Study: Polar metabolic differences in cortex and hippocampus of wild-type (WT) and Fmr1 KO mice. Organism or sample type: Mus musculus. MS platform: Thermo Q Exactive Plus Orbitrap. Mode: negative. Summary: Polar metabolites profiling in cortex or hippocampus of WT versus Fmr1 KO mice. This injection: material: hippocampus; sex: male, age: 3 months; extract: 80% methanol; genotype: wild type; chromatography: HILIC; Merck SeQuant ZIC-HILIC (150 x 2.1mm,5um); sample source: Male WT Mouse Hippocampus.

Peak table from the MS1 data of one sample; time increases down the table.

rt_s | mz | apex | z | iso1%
484 | 318.076 | 5.9e4 | - | -
484 | 419.988 | 4.7e4 | - | -
485 | 190.035 | 4.2e5 | - | -
485 | 554.211 | 3.4e5 | - | -
485 | 698.079 | 1.9e5 | - | -
485 | 88.003 | 1.6e5 | - | -
485 | 201.801 | 1.5e5 | - | -
485 | 556.209 | 1.5e5 | - | -
485 | 362.102 | 1.3e5 | - | -
485 | 192.022 | 1.3e5 | - | -
485 | 78.955 | 1.2e5 | - | -
485 | 423.142 | 1.0e5 | - | -
485 | 244.084 | 1.0e5 | - | -
485 | 158.081 | 6.3e4 | - | -
485 | 243.077 | 4.5e4 | - | -
485 | 277.058 | 4.5e4 | - | -
485 | 173.117 | 4.4e4 | - | -
485 | 685.281 | 4.2e4 | - | -
485 | 347.031 | 4.0e4 | - | -
485 | 346.015 | 1.0e5 | - | -
485 | 450.030 | 5.3e4 | - | -
485 | 425.138 | 4.7e4 | - | -
485 | 644.269 | 4.3e4 | - | -
486 | 130.050 | 2.5e5 | - | -
486 | 98.966 | 1.7e5 | - | -
486 | 88.013 | 1.7e5 | - | -
486 | 229.012 | 6.6e4 | - | -
486 | 96.992 | 4.6e4 | - | -
487 | 231.098 | 3.6e5 | - | -
487 | 284.089 | 1.6e5 | - | -
487 | 555.215 | 6.3e4 | - | -
487 | 518.235 | 6.1e4 | - | -
487 | 319.091 | 4.4e4 | - | -
488 | 559.248 | 4.2e5 | - | -
488 | 690.317 | 3.3e5 | 1 | 27
488 | 164.835 | 2.4e5 | - | -
488 | 188.020 | 2.1e5 | - | -
488 | 558.065 | 1.3e5 | 1 | 25
488 | 346.264 | 1.2e5 | - | -
488 | 193.815 | 6.3e4 | - | -
488 | 243.027 | 4.8e4 | - | -
488 | 191.014 | 4.7e4 | - | -
488 | 610.200 | 4.2e4 | - | -
488 | 299.105 | 1.9e5 | - | -
488 | 303.103 | 4.7e4 | - | -
489 | 131.034 | 3.8e5 | - | -
489 | 173.081 | 3.7e5 | - | -
489 | 131.058 | 2.9e5 | - | -
489 | 794.176 | 2.7e5 | - | -
489 | 86.514 | 1.9e5 | - | -
489 | 428.178 | 1.3e5 | - | -
489 | 155.064 | 1.1e5 | - | -
489 | 211.986 | 1.1e5 | - | -
489 | 190.017 | 9.3e4 | - | -
489 | 740.269 | 8.3e4 | - | -
489 | 649.304 | 7.6e4 | - | -
489 | 286.105 | 4.9e4 | - | -
489 | 197.055 | 4.2e4 | - | -
489 | 561.245 | 1.6e5 | 1 | 24
489 | 560.251 | 9.7e4 | - | -
489 | 414.171 | 4.6e4 | - | -
491 | 341.150 | 8.4e4 | - | -
491 | 358.415 | 7.7e4 | - | -
491 | 226.006 | 4.5e4 | - | -
491 | 392.201 | 2.3e5 | 1 | 20
491 | 345.850 | 9.3e4 | - | -
492 | 90.043 | 3.4e5 | - | -
492 | 97.027 | 2.0e5 | - | -
492 | 215.114 | 1.8e5 | - | -
492 | 346.021 | 1.5e5 | - | -
492 | 83.024 | 1.1e5 | - | -
492 | 86.023 | 8.2e4 | - | -
492 | 870.334 | 8.1e4 | - | -
492 | 157.051 | 6.6e4 | - | -
492 | 111.019 | 5.3e4 | - | -
492 | 523.271 | 1.4e5 | 1 | 19
492 | 299.088 | 8.0e4 | - | -
493 | 346.027 | 2.8e5 | - | -
493 | 739.265 | 1.7e5 | - | -
493 | 88.048 | 1.6e5 | - | -
493 | 924.243 | 8.8e4 | - | -
493 | 94.028 | 7.0e4 | - | -
493 | 715.102 | 6.7e4 | - | -
493 | 185.117 | 6.7e4 | - | -
493 | 215.128 | 6.6e4 | - | -
493 | 238.128 | 6.5e4 | - | -
493 | 785.411 | 5.9e4 | - | -
493 | 241.012 | 4.2e4 | - | -
494 | 654.340 | 1.3e5 | 1 | 29
494 | 304.079 | 1.2e5 | - | -
494 | 347.081 | 6.3e4 | - | -
494 | 257.176 | 4.6e4 | - | -
495 | 181.028 | 4.0e5 | - | -
495 | 402.165 | 2.7e5 | 1 | 13
495 | 499.108 | 2.6e5 | 1 | 16
495 | 152.043 | 2.2e5 | - | -
495 | 102.018 | 1.5e5 | - | -
495 | 346.091 | 1.5e5 | - | -
495 | 346.123 | 1.3e5 | - | -
495 | 77.015 | 1.2e5 | - | -
